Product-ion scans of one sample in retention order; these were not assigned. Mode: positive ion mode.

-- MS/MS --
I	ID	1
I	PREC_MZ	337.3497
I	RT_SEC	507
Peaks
95.0844 -> 35
128.1066 -> 22
183.9680 -> 24
201.1273 -> 24
226.2241 -> 24
254.2530 -> 25
313.3000 -> 21
321.3129 -> 72
335.2215 -> 43
337.3464 -> 100

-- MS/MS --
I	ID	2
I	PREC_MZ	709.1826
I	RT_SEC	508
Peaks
90.9730 -> 6
125.0993 -> 8
178.0880 -> 7
275.1966 -> 6
429.3351 -> 6
453.3838 -> 6
470.0800 -> 6
644.5711 -> 7
690.4988 -> 6
707.1633 -> 100

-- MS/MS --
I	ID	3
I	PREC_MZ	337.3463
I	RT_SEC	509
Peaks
83.0864 -> 83
85.0993 -> 87
88.0725 -> 77
109.0994 -> 100
138.9008 -> 80
165.1594 -> 90
191.1795 -> 63
311.9152 -> 73
322.3196 -> 73
335.2386 -> 73

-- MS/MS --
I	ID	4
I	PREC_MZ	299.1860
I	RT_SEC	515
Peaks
124.0856 -> 8
137.0397 -> 8
162.9062 -> 7
184.8917 -> 8
251.1459 -> 9
252.8773 -> 16
281.2081 -> 7
283.1741 -> 7
284.8279 -> 7
299.1825 -> 100

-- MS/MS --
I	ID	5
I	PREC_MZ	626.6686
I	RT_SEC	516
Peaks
190.9040 -> 6
265.9375 -> 5
289.9414 -> 4
290.9261 -> 6
331.9574 -> 4
540.0146 -> 4
541.0159 -> 10
559.0151 -> 6
623.0314 -> 100
624.0353 -> 35

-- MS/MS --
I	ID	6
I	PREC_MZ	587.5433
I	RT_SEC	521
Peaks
166.9828 -> 9
190.9096 -> 8
245.9363 -> 15
353.8065 -> 10
373.3143 -> 13
423.1953 -> 9
540.1846 -> 10
558.0299 -> 9
585.5189 -> 14
587.5472 -> 100

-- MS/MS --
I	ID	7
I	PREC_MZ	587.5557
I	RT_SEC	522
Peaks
175.1479 -> 6
248.9102 -> 7
284.8164 -> 8
411.3926 -> 8
526.0020 -> 7
558.0101 -> 13
585.3864 -> 15
585.4571 -> 8
586.0445 -> 15
587.5541 -> 100

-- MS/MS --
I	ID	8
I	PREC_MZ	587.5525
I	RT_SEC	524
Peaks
82.9502 -> 9
90.9760 -> 11
217.1046 -> 8
238.1019 -> 11
248.8369 -> 9
407.3822 -> 8
419.1867 -> 11
558.0168 -> 17
585.0706 -> 10
587.5519 -> 100

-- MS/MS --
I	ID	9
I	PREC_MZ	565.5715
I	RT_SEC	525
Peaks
168.0356 -> 4
281.2957 -> 17
282.2776 -> 48
283.2828 -> 13
299.3032 -> 14
309.3297 -> 12
310.3113 -> 57
311.3189 -> 9
327.3353 -> 8
565.5663 -> 100

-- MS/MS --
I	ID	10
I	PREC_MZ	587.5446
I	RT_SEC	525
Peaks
98.9166 -> 5
208.9307 -> 4
325.2897 -> 8
389.0896 -> 5
416.7795 -> 5
454.1316 -> 5
557.9863 -> 6
585.4337 -> 5
586.0356 -> 11
587.5466 -> 100

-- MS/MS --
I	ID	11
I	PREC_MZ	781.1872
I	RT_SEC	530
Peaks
177.0614 -> 12
267.0164 -> 9
299.0670 -> 14
372.1035 -> 10
431.0972 -> 9
465.2242 -> 8
512.8762 -> 11
724.3568 -> 8
778.1840 -> 11
781.1876 -> 100

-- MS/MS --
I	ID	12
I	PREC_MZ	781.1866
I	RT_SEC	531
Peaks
166.7932 -> 7
175.1357 -> 8
245.1320 -> 8
299.0638 -> 8
321.3134 -> 7
345.7670 -> 8
371.1028 -> 9
373.0888 -> 7
412.7536 -> 10
781.1873 -> 100

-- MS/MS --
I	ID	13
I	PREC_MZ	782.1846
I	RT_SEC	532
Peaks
184.8889 -> 14
225.0399 -> 14
233.8928 -> 15
279.1240 -> 11
346.7810 -> 11
360.0348 -> 11
432.0195 -> 11
445.1219 -> 13
622.1196 -> 11
782.1843 -> 100

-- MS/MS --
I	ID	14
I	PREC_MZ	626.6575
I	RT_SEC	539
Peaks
190.9025 -> 11
245.9390 -> 9
353.9614 -> 4
393.9709 -> 6
414.9805 -> 5
541.0084 -> 18
559.0233 -> 5
623.0326 -> 100
624.0329 -> 50
625.0349 -> 9

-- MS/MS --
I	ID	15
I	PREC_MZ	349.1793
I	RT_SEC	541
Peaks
95.0912 -> 81
120.9813 -> 54
181.0471 -> 62
181.9493 -> 73
196.9799 -> 100
281.0509 -> 49
347.1732 -> 54

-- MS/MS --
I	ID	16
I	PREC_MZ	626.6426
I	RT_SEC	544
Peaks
190.9038 -> 8
245.9377 -> 8
394.9720 -> 8
478.9930 -> 10
541.0118 -> 19
559.0375 -> 7
622.0346 -> 8
623.0339 -> 100
624.0356 -> 42
625.0298 -> 6

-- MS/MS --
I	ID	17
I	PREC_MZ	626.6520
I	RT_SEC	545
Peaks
190.9007 -> 11
243.9402 -> 6
247.9324 -> 5
269.9370 -> 5
415.9677 -> 7
541.0050 -> 12
559.0286 -> 7
623.0328 -> 100
624.0317 -> 43
625.0369 -> 8

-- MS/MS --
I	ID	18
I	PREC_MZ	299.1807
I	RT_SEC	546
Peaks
85.0373 -> 8
184.8795 -> 6
195.1163 -> 4
221.1807 -> 6
222.8806 -> 6
252.8822 -> 6
253.1764 -> 13
297.1386 -> 6
297.2790 -> 12
299.1850 -> 100

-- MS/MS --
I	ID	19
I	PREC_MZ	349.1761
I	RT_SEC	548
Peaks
258.2193 -> 7
304.2219 -> 5
344.9150 -> 5
347.1656 -> 5
347.1930 -> 8
349.1812 -> 100

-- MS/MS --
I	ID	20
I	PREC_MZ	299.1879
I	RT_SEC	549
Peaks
115.9552 -> 42
184.8891 -> 100
196.1158 -> 46
233.9755 -> 58
252.2405 -> 68
252.8875 -> 56
253.1758 -> 40
275.9592 -> 42
283.1467 -> 58
297.2337 -> 40

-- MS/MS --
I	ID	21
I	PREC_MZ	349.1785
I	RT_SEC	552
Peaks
111.0776 -> 50
132.0747 -> 53
179.1087 -> 45
180.8759 -> 50
200.8795 -> 53
289.0645 -> 53
319.1882 -> 53
330.2258 -> 50
333.2060 -> 47
347.1657 -> 100

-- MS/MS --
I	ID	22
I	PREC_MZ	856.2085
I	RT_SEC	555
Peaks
226.9568 -> 12
227.1351 -> 14
287.0179 -> 16
303.8297 -> 15
356.0695 -> 15
373.0990 -> 18
445.1083 -> 12
472.1039 -> 12
525.0925 -> 14
856.2011 -> 100

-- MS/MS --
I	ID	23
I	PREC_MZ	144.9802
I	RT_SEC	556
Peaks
121.9663 -> 100
122.9723 -> 6
123.9664 -> 12
131.9604 -> 24
132.9592 -> 5
144.9794 -> 5

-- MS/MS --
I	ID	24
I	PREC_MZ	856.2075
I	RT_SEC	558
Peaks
184.8923 -> 11
190.9015 -> 43
223.0764 -> 11
268.9928 -> 11
285.0221 -> 10
461.2168 -> 8
514.7565 -> 9
521.7455 -> 8
688.8617 -> 9
856.2060 -> 100

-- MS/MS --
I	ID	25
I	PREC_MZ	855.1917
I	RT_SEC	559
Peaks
77.9669 -> 11
83.0626 -> 11
358.0861 -> 11
371.0930 -> 14
373.0976 -> 23
446.1270 -> 13
447.1244 -> 11
513.6697 -> 11
812.7946 -> 11
855.2020 -> 100

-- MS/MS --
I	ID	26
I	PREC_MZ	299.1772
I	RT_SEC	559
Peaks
86.1051 -> 5
137.1080 -> 7
169.0056 -> 6
176.0134 -> 6
253.1793 -> 21
271.9255 -> 7
299.1817 -> 100

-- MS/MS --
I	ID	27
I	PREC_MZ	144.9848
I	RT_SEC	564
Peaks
102.9566 -> 5
118.9662 -> 9
121.9653 -> 100
131.9627 -> 21
144.9830 -> 32

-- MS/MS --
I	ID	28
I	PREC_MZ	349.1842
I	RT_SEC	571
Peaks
180.9995 -> 4
240.8451 -> 3
347.1635 -> 8
349.1837 -> 100

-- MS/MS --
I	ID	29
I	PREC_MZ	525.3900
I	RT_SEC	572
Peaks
127.0358 -> 11
162.0510 -> 11
190.9027 -> 100
191.9024 -> 25
206.9255 -> 11
208.9023 -> 13
357.1601 -> 10
522.6056 -> 10
523.3074 -> 19
525.3878 -> 32

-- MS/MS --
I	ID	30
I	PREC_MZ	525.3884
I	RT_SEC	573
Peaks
111.0253 -> 14
190.9033 -> 100
192.8996 -> 8
208.9109 -> 8
231.9252 -> 10
237.1159 -> 8
242.8984 -> 9
301.0134 -> 9
522.6035 -> 11
525.3862 -> 39

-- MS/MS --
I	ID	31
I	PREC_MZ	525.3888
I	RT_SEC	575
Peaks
190.9017 -> 100
191.9018 -> 13
208.9088 -> 11
223.1339 -> 10
343.7913 -> 9
348.9886 -> 11
364.9745 -> 8
487.0283 -> 8
522.6069 -> 13
525.3920 -> 41

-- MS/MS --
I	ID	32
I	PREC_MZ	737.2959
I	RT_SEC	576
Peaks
234.1330 -> 8
238.0857 -> 8
261.1315 -> 11
347.9900 -> 8
389.8283 -> 8
489.0346 -> 8
569.3812 -> 100
569.5118 -> 9
570.3885 -> 63
636.0185 -> 8

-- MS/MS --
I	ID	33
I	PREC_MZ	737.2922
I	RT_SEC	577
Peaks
101.0719 -> 6
164.9149 -> 5
173.0805 -> 5
234.0352 -> 5
273.0396 -> 5
315.1934 -> 5
363.1692 -> 5
457.2523 -> 14
569.3855 -> 100
570.3857 -> 43

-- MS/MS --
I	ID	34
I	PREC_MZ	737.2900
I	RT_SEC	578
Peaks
178.0707 -> 8
344.7739 -> 10
458.2592 -> 12
527.9347 -> 9
569.3794 -> 100
569.4523 -> 13
570.3822 -> 44
571.3834 -> 14
575.0610 -> 9
735.1055 -> 8

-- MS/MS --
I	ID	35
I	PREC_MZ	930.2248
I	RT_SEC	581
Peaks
173.0823 -> 18
217.1076 -> 24
285.0085 -> 35
357.0769 -> 16
372.0996 -> 21
514.9740 -> 21
521.1392 -> 19
760.9918 -> 19
927.1390 -> 16
930.2300 -> 100

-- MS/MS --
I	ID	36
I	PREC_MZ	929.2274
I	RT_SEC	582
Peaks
225.0614 -> 10
300.0590 -> 8
300.0938 -> 9
371.0989 -> 11
372.1044 -> 12
373.0794 -> 8
431.0920 -> 10
504.1127 -> 8
926.2699 -> 9
929.2228 -> 100

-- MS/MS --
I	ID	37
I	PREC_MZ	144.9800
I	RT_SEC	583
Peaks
121.9671 -> 100
123.9670 -> 7
131.9615 -> 13
132.9692 -> 4
144.9809 -> 22

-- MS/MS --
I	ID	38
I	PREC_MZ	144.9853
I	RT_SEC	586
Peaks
121.9367 -> 3
121.9668 -> 100
122.9680 -> 4
123.9653 -> 11
126.9687 -> 4
131.9623 -> 15
132.9679 -> 8
144.9825 -> 39

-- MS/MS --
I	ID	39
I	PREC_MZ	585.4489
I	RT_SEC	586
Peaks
80.9469 -> 7
191.9013 -> 4
223.1095 -> 4
248.8543 -> 5
369.7932 -> 5
399.0196 -> 4
543.3942 -> 4
558.0193 -> 5
582.2891 -> 4
585.4489 -> 100

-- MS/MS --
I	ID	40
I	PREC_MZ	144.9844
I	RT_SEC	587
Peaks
102.0928 -> 5
115.9611 -> 3
117.9778 -> 7
121.9666 -> 100
122.9674 -> 4
123.9600 -> 6
131.9624 -> 17
132.9761 -> 4

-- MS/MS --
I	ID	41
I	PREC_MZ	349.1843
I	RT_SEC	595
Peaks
113.0547 -> 4
234.8974 -> 3
235.1301 -> 3
236.9301 -> 3
265.9814 -> 4
287.2416 -> 4
349.1834 -> 100

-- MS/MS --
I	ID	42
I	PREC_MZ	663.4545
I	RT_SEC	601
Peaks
327.0757 -> 14
383.1461 -> 22
440.2187 -> 7
495.2672 -> 55
496.2644 -> 12
551.3326 -> 17
552.3267 -> 15
607.3928 -> 37
608.4009 -> 20
663.4594 -> 100

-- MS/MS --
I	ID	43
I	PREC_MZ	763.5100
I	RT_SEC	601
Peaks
80.9456 -> 8
101.0705 -> 100
102.0727 -> 12
123.0044 -> 11
278.1578 -> 9
409.0488 -> 15
594.9208 -> 8
597.0212 -> 7
641.5914 -> 10
657.0437 -> 8

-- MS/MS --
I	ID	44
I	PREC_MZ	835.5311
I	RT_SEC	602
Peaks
82.9412 -> 4
173.0788 -> 100
174.0826 -> 11
226.9440 -> 4
248.9288 -> 6
343.0189 -> 3
381.1708 -> 3
504.9979 -> 5
685.4321 -> 11
750.9974 -> 4

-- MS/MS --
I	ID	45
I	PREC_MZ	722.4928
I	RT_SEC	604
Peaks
327.0687 -> 3
439.2044 -> 7
495.2721 -> 7
607.3882 -> 5
663.4539 -> 12
664.4714 -> 3
685.4341 -> 100
686.4391 -> 36

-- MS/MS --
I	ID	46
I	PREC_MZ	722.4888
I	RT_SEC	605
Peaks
439.2032 -> 5
495.2659 -> 7
551.3301 -> 4
607.3963 -> 6
663.4540 -> 22
664.4538 -> 7
685.4357 -> 100
686.4421 -> 34

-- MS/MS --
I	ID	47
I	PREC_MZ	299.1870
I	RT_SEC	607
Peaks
90.9761 -> 60
132.9969 -> 52
187.0430 -> 100
188.9097 -> 38
198.1139 -> 38
211.0955 -> 60
219.0702 -> 57
253.1834 -> 100
253.9029 -> 57
297.2029 -> 62

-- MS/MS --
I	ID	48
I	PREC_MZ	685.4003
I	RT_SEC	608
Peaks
184.8982 -> 45
217.1069 -> 100
240.9880 -> 61
299.0256 -> 43
349.0775 -> 49
354.9764 -> 57
515.0724 -> 61
565.6661 -> 59
573.0189 -> 43
670.8060 -> 41

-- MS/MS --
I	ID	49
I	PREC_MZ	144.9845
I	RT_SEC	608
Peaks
115.9682 -> 3
120.9640 -> 3
121.9665 -> 100
123.9637 -> 8
131.9606 -> 37
134.9593 -> 3
144.9827 -> 32

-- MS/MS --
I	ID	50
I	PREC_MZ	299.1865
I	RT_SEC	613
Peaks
85.9989 -> 6
120.9849 -> 5
129.9859 -> 4
162.8996 -> 5
171.9770 -> 4
253.1755 -> 6
259.0184 -> 5
274.9712 -> 5
299.1828 -> 100

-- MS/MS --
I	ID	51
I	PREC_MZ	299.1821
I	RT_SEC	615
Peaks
90.9733 -> 5
105.0585 -> 5
132.9893 -> 10
181.0837 -> 5
182.0065 -> 5
216.9251 -> 6
253.0341 -> 7
253.1745 -> 6
297.1920 -> 5
299.1835 -> 100

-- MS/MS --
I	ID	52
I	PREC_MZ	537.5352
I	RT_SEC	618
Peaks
81.0686 -> 8
101.0712 -> 7
158.9670 -> 10
179.1140 -> 8
281.2953 -> 14
282.2794 -> 100
283.2818 -> 40
299.3122 -> 14
489.8105 -> 20
537.5385 -> 71

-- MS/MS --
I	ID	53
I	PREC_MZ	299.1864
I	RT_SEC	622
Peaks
118.9726 -> 27
173.0683 -> 27
190.8902 -> 38
195.1277 -> 37
199.1349 -> 40
231.0599 -> 33
253.1762 -> 100
258.8884 -> 38
283.1738 -> 35
297.1530 -> 35

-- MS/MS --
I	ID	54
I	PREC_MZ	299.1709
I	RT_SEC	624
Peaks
90.9780 -> 100
129.9928 -> 58
132.9864 -> 82
134.9965 -> 67
231.0657 -> 56
284.1641 -> 51
297.2147 -> 40
297.2564 -> 60

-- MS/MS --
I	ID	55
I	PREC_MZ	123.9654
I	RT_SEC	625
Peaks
83.0630 -> 64
84.0547 -> 23
122.0494 -> 32
123.9646 -> 100

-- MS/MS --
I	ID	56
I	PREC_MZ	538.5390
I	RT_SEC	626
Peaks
124.0893 -> 6
135.0065 -> 7
201.0672 -> 6
281.2945 -> 7
282.2801 -> 100
282.3190 -> 8
299.3127 -> 17
426.8008 -> 5
490.8161 -> 9
536.2469 -> 6

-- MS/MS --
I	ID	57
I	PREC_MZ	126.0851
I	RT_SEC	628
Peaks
116.9695 -> 68
124.0857 -> 95
126.0879 -> 100
